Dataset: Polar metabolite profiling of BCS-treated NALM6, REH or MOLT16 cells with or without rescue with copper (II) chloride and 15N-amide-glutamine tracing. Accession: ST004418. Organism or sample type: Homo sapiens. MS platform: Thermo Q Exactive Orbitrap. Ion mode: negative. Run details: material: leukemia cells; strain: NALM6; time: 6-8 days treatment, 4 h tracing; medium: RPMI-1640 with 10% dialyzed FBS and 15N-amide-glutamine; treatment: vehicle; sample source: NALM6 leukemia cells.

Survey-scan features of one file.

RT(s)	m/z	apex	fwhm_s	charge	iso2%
145	279.993	3.4e5	9	1	-
145	315.182	1.5e5	7	1	-
145	199.977	2.2e6	9	1	32
145	161.037	1.8e6	10	1	-
145	115.078	1.8e6	9	1	-
145	129.057	1.5e6	15	1	-
145	236.003	1.1e6	7	1	4
145	141.984	1.0e6	9	1	28
145	125.989	9.8e5	9	-	-
145	503.983	9.6e5	7	1	9
145	192.014	8.0e5	9	-	-
145	126.997	7.3e5	9	-	-
145	647.990	7.1e5	56	-	-
145	277.029	6.0e5	9	1	4
145	648.983	3.6e5	51	1	-
145	197.014	3.2e5	9	-	-
145	703.997	3.0e5	9	1	-
145	128.994	2.0e5	10	-	-
145	178.985	1.8e5	13	-	-
145	206.005	1.7e5	9	-	-
145	176.037	1.4e5	7	-	-
145	214.146	1.3e5	6	-	-
146	518.052	1.3e5	4	1	-
147	237.052	1.1e6	5	1	-
147	165.068	1.0e6	12	-	-
147	121.042	9.6e5	15	-	-
147	461.042	6.7e5	6	1	-
147	149.037	4.9e5	16	-	-
147	661.057	4.4e5	6	1	10
147	515.982	2.2e5	16	1	-
147	173.120	1.7e5	10	-	-
147	526.166	1.6e5	5	1	-
147	133.042	1.4e5	13	-	-
148	646.987	2.3e6	58	-	-
151	151.042	1.4e5	52	-	-
153	381.982	1.0e6	15	1	9
154	182.988	3.7e5	16	-	-
154	82.030	1.6e5	201	-	-
160	192.068	3.9e5	16	-	-
161	126.013	6.7e5	7	1	-
161	261.938	6.4e5	16	1	-
161	364.062	2.2e5	17	1	-
163	394.966	1.6e5	6	-	-
163	132.058	2.6e5	10	-	-
163	179.993	1.8e5	71	-	-
164	413.943	2.2e5	22	-	-
164	310.003	2.9e5	15	1	-
164	128.010	1.9e5	15	-	-
167	170.010	2.5e5	12	-	-
167	179.001	2.3e5	58	-	-
167	178.985	2.1e5	36	-	-
169	101.061	2.3e5	37	-	-
169	166.986	1.5e5	70	-	-
172	223.986	6.1e5	62	-	-
172	143.073	1.5e5	68	-	-
172	149.995	1.4e5	24	-	-
173	122.026	1.4e5	65	-	-
175	132.058	6.5e5	6	-	-
175	209.004	6.4e5	71	1	-
175	407.002	3.2e5	25	-	-
175	148.053	2.9e5	4	-	-
176	147.022	1.4e6	89	1	-
176	190.056	1.1e6	19	1	-
176	353.050	4.2e5	13	1	-
176	224.979	3.4e5	62	-	-
176	339.030	1.7e5	16	1	-
178	121.031	1.6e6	21	-	-
178	415.008	1.3e5	20	-	-
179	366.971	1.0e6	18	-	-
179	533.993	3.5e5	15	1	8
179	442.933	1.6e5	31	-	-
181	132.058	9.5e5	6	-	-
181	394.965	6.3e5	3	1	-
181	171.069	5.8e5	6	-	-
181	257.982	5.6e5	3	-	-
181	130.043	5.2e5	6	-	-
181	148.053	4.2e5	6	-	-
181	163.064	3.5e5	4	-	-
181	120.058	3.4e5	6	-	-
181	131.038	3.4e5	6	-	-
181	118.043	2.5e5	6	-	-
181	185.084	1.7e5	7	-	-
181	136.042	1.6e5	58	-	-
181	179.057	1.5e5	43	-	-
181	299.041	1.4e5	12	1	-
182	150.003	1.5e6	96	1	-
182	397.948	7.8e5	24	-	-
182	198.991	7.5e5	27	-	-
182	122.009	6.2e5	92	-	-
182	199.984	4.8e5	24	-	-
184	186.115	1.7e5	15	-	-
187	179.000	1.8e5	28	-	-
188	202.037	2.5e5	15	-	-
188	564.004	2.0e5	12	1	-
188	340.014	1.5e5	14	-	-
190	183.068	2.1e5	13	-	-
190	151.995	1.3e5	46	-	-
191	490.882	5.1e5	43	-	-
193	132.058	7.0e5	7	-	-
193	148.053	3.8e5	6	-	-
193	171.069	3.8e5	6	-	-
193	130.043	2.6e5	7	-	-
193	159.069	2.3e5	10	-	-
193	118.043	1.9e5	7	-	-
193	136.053	1.8e5	6	-	-
193	133.054	1.8e5	6	-	-
193	122.038	1.4e5	6	-	-
194	176.040	2.1e5	18	-	-
194	178.985	2.1e5	19	-	-
194	491.885	1.3e5	37	-	-
196	142.965	8.4e5	10	-	-
196	281.249	3.7e5	3	1	-
196	167.000	1.3e5	12	-	-
197	411.964	1.7e6	22	-	-
197	378.990	7.6e5	26	1	-
197	287.998	2.1e5	25	-	-
197	179.990	1.8e5	64	-	-
197	381.980	1.6e5	6	-	-
197	154.016	1.5e5	39	-	-
197	148.989	1.5e5	16	-	-
197	480.892	1.3e5	19	-	-
198	291.983	1.4e5	27	-	-
199	135.032	9.2e5	15	-	-
199	117.021	9.1e5	16	-	-
199	186.006	4.7e5	16	-	-
199	171.014	2.5e5	13	-	-
199	180.997	1.4e5	62	-	-
200	396.999	1.5e6	30	-	-
200	412.956	9.1e5	35	-	-
200	89.025	1.1e6	15	-	-
200	161.011	7.2e5	13	-	-
200	152.000	3.4e5	19	-	-
200	87.045	2.2e5	31	-	-
202	142.965	1.9e6	6	-	-
202	290.980	7.8e5	34	-	-
202	76.970	4.1e5	141	-	-
202	216.934	4.0e5	32	-	-
202	94.996	2.0e5	6	-	-
202	100.986	1.6e5	93	-	-
205	135.058	2.0e6	6	-	-
205	161.991	1.1e6	89	-	-
205	150.991	9.7e5	84	-	-
205	136.996	9.0e5	96	-	-
205	194.012	6.0e5	87	-	-
205	195.005	3.8e5	81	-	-
205	392.987	3.0e5	25	1	-
205	153.990	2.5e5	6	-	-
205	122.997	2.5e5	68	-	-
205	137.037	1.8e5	52	-	-
205	154.971	1.3e5	6	-	-
206	150.987	7.5e5	40	-	-
206	260.923	6.4e5	38	-	-
206	552.937	5.5e5	11	1	-
206	398.003	3.5e5	7	-	-
206	462.900	2.5e5	29	-	-
206	414.921	2.4e5	31	-	-
206	597.014	2.3e5	23	-	-
206	887.858	2.0e5	9	-	-
206	413.960	1.8e5	21	-	-
206	199.961	1.4e5	9	-	-
206	584.909	1.4e5	14	-	-
208	106.997	2.7e5	7	-	-
208	168.068	2.7e5	12	-	-
208	154.971	1.6e5	6	-	-
208	184.980	1.4e5	12	-	-
208	170.981	1.3e5	9	-	-
209	153.989	3.2e5	10	-	-
209	268.047	2.9e5	22	-	-
209	120.058	2.0e5	10	-	-
209	123.017	1.8e5	9	-	-
210	886.855	3.6e5	12	-	-
210	404.930	1.7e5	19	-	-
210	180.997	1.6e5	10	-	-
212	364.986	3.2e5	3	-	-
212	274.985	2.5e6	33	-	-
212	135.058	2.2e6	34	-	-
212	152.973	2.0e6	35	-	-
212	149.999	1.7e6	82	-	-
212	99.009	1.5e6	7	-	-
212	426.914	8.3e5	20	-	-
212	430.940	3.9e5	11	-	-
212	152.997	3.0e5	6	-	-
212	276.981	2.7e5	21	-	-
212	426.985	2.5e5	12	-	-
212	140.991	1.8e5	6	-	-
212	136.991	1.8e5	10	-	-
212	267.032	1.8e5	6	-	-
212	177.998	1.6e5	27	-	-
212	241.218	1.5e5	4	-	-
212	130.043	1.3e5	7	-	-
213	151.965	1.2e6	44	-	-
213	73.030	1.1e6	13	-	-
213	87.009	5.4e5	16	-	-
213	83.014	4.4e5	16	-	-
213	448.920	4.1e5	19	1	20
213	876.865	3.8e5	15	-	-
213	71.014	3.1e5	28	-	-
213	426.695	2.5e5	8	-	-
213	185.029	2.3e5	13	-	-
213	154.971	2.0e5	7	-	-
213	96.977	1.8e5	9	-	-
213	97.983	1.6e5	18	-	-
213	154.998	1.6e5	6	-	-
213	402.968	1.3e5	13	-	-
215	214.973	5.4e5	23	-	-
215	115.005	4.7e5	13	-	-
215	127.005	3.9e5	16	-	-
215	145.016	2.7e5	35	-	-
215	109.989	2.1e5	12	-	-
215	844.572	1.8e5	15	-	-
215	154.913	1.4e5	15	-	-
216	454.969	7.7e5	4	-	-
216	364.986	5.6e5	3	-	-
216	94.996	3.8e5	15	-	-
216	366.970	3.2e5	17	-	-
216	120.011	3.2e5	49	-	-
216	426.709	2.8e5	5	-	-
216	125.013	2.2e5	9	-	-
216	84.976	2.0e5	18	-	-
216	92.998	1.9e5	12	-	-
218	136.006	2.3e6	48	1	-
218	212.966	1.2e6	22	-	-
218	141.957	7.1e5	26	-	-
218	155.964	6.3e5	22	-	-
218	85.030	3.7e5	26	-	-
218	143.968	2.7e5	20	-	-
218	262.962	2.6e5	4	-	-
218	126.991	2.4e5	10	-	-
218	83.992	2.4e5	12	-	-
218	295.964	2.1e5	16	-	-
218	263.955	2.1e5	9	-	-
219	854.883	2.3e6	20	1	41
219	139.991	1.2e6	6	-	-
219	167.990	1.0e6	45	-	-
219	430.928	9.7e5	23	-	-
219	322.981	6.4e5	13	-	-
219	106.997	5.4e5	9	-	-
219	152.984	5.4e5	23	-	-
219	153.990	4.7e5	10	-	-
219	106.737	3.7e5	23	-	-
219	124.014	3.3e5	6	-	-
219	185.029	3.2e5	12	-	-
219	227.022	3.0e5	8	-	-
219	169.009	2.7e5	6	-	-
219	171.963	2.2e5	6	-	-
219	122.004	2.2e5	73	-	-
219	521.966	2.0e5	6	-	-
219	155.016	1.6e5	15	-	-
221	198.978	9.3e5	19	-	-
221	155.994	9.2e5	6	-	-
221	153.068	3.3e5	7	-	-
221	111.988	2.8e5	20	-	-
221	308.960	2.8e5	17	-	-
221	168.014	2.6e5	9	-	-
221	105.023	2.4e5	4	-	-
221	428.903	2.0e5	16	-	-
221	82.030	1.5e5	6	-	-
221	236.003	1.4e5	7	-	-
222	230.947	1.6e6	25	-	-
222	153.008	1.1e6	36	-	-
222	106.042	9.8e5	7	-	-
222	94.996	7.2e5	6	-	-
222	139.965	6.8e5	31	-	-
222	366.989	4.3e5	6	-	-
222	143.960	2.4e5	18	-	-
222	172.955	2.2e5	7	-	-
223	426.704	4.5e5	6	-	-
223	395.008	2.7e5	7	-	-
224	291.957	1.9e6	34	-	-
224	340.954	1.5e6	4	1	-
224	261.959	1.2e6	43	-	-
224	520.964	1.1e6	4	-	-
224	190.971	7.6e5	26	-	-
224	109.989	4.5e5	7	-	-
224	129.032	3.1e5	7	-	-
224	243.990	2.1e5	6	-	-
224	96.999	1.9e5	19	-	-
225	294.961	1.6e6	35	-	-
225	339.962	1.5e6	23	-	-
225	258.089	1.1e6	6	-	-
225	394.931	1.0e6	3	-	-
225	395.168	9.7e5	3	-	-
225	168.968	7.7e5	40	-	-
225	191.021	5.0e5	29	-	-
225	310.977	3.4e5	3	-	-
225	84.976	3.3e5	6	-	-
225	153.041	3.0e5	13	-	-
225	135.032	3.0e5	6	-	-
227	152.985	8.4e5	15	-	-
227	152.940	4.5e5	10	-	-
227	259.966	2.4e5	3	-	-
228	106.997	1.3e6	6	-	-
228	113.962	8.2e5	29	-	-
228	384.944	5.5e5	25	-	-
228	115.078	4.8e5	25	-	-
228	427.174	3.8e5	6	-	-
228	306.844	3.3e5	7	-	-
228	586.993	2.6e5	9	-	-
229	257.874	2.2e6	7	1	-
229	114.970	1.9e6	42	-	-
229	380.011	8.9e5	6	-	-
229	200.957	8.9e5	28	-	-
229	156.967	8.6e5	42	-	-
229	302.967	7.6e5	19	-	-
229	257.940	7.3e5	6	-	-
229	108.005	5.1e5	6	-	-
229	275.987	4.6e5	8	-	-
229	247.978	3.6e5	7	-	-
229	80.980	3.2e5	23	-	-
231	395.176	1.9e6	4	-	-
231	618.955	7.8e5	6	-	-
231	395.016	5.1e5	6	-	-
231	149.999	1.2e6	13	-	-
231	165.998	6.8e5	12	-	-
231	258.026	6.4e5	4	-	-
231	230.963	4.8e5	4	-	-
231	257.943	4.2e5	4	-	-
231	260.089	4.1e5	4	-	-
232	153.990	1.2e6	16	-	-
232	291.950	5.8e5	16	-	-
232	274.001	5.3e5	6	-	-
232	277.990	4.0e5	4	-	-
234	138.982	1.2e6	6	-	-
234	123.017	1.1e6	25	-	-
234	351.012	1.1e6	10	-	-
234	229.955	8.9e5	31	-	-
234	126.988	6.8e5	15	-	-
234	424.994	3.9e5	4	-	-
235	306.967	1.7e6	6	-	-
235	141.986	1.1e6	6	-	-
235	261.990	7.5e5	8	-	-
237	395.177	2.1e6	3	-	-
237	257.956	1.7e6	5	-	-
237	259.971	1.1e6	8	-	-
237	383.951	7.3e5	30	-	-
237	230.996	6.7e5	6	-	-
237	290.958	5.5e5	29	-	-
237	140.052	5.0e5	6	-	-
238	155.978	2.1e6	44	-	-
238	394.751	1.9e6	4	-	-
238	222.983	1.5e6	13	-	-
238	307.003	1.2e6	6	-	-
238	149.999	8.4e5	7	-	-
238	310.978	5.0e5	6	-	-
240	139.025	1.1e6	10	-	-
240	306.843	7.8e5	12	-	-
240	141.957	7.2e5	6	-	-
240	260.088	6.1e5	5	-	-
240	259.963	6.0e5	12	-	-
241	212.966	1.3e6	7	-	-
241	185.962	1.2e6	19	-	-
241	127.973	1.2e6	6	-	-
241	152.940	7.3e5	6	-	-
241	259.966	5.6e5	6	-	-
243	261.991	1.5e6	4	-	-
243	108.005	1.2e6	13	-	-
243	259.964	9.8e5	12	-	-
243	78.906	5.2e5	6	-	-
244	257.956	1.8e6	3	-	-
244	189.980	1.6e6	16	-	-
244	416.948	1.5e6	6	-	-
244	138.943	1.1e6	17	-	-
244	153.008	1.1e6	10	-	-
244	217.983	9.9e5	6	-	-
244	80.965	9.7e5	6	-	-
244	219.983	9.1e5	6	-	-
244	339.962	8.0e5	4	-	-
244	258.031	7.6e5	6	-	-
245	153.990	1.4e6	6	-	-
245	259.967	9.6e5	3	-	-
247	257.952	1.7e6	10	-	-
247	243.991	9.7e5	9	-	-
247	205.983	8.7e5	7	-	-
247	230.976	7.8e5	5	-	-
248	302.015	6.4e5	16	-	-
248	395.015	1.5e6	6	-	-
248	257.935	1.3e6	4	-	-
248	141.987	1.2e6	6	-	-
248	126.988	1.1e6	6	-	-
248	263.972	9.4e5	16	-	-
248	218.975	9.1e5	6	-	-
248	230.996	6.4e5	6	-	-
249	286.972	1.2e6	28	-	-
250	168.047	2.0e6	12	-	-
250	823.913	1.9e6	6	-	-
250	824.909	1.9e6	7	-	-
250	218.991	1.4e6	6	-	-
250	258.876	1.2e6	24	-	-
250	310.978	9.5e5	4	-	-
251	277.990	1.9e6	7	-	-
251	307.128	1.1e6	18	-	-
251	261.975	2.6e6	15	-	-
251	201.998	1.3e6	9	-	-
251	258.872	1.0e6	9	-	-
251	396.176	9.0e5	9	-	-
253	277.983	1.0e6	7	-	-
254	229.999	1.7e6	7	-	-
254	258.028	1.5e6	4	-	-
254	178.989	1.3e6	6	-	-
254	176.019	1.2e6	13	-	-
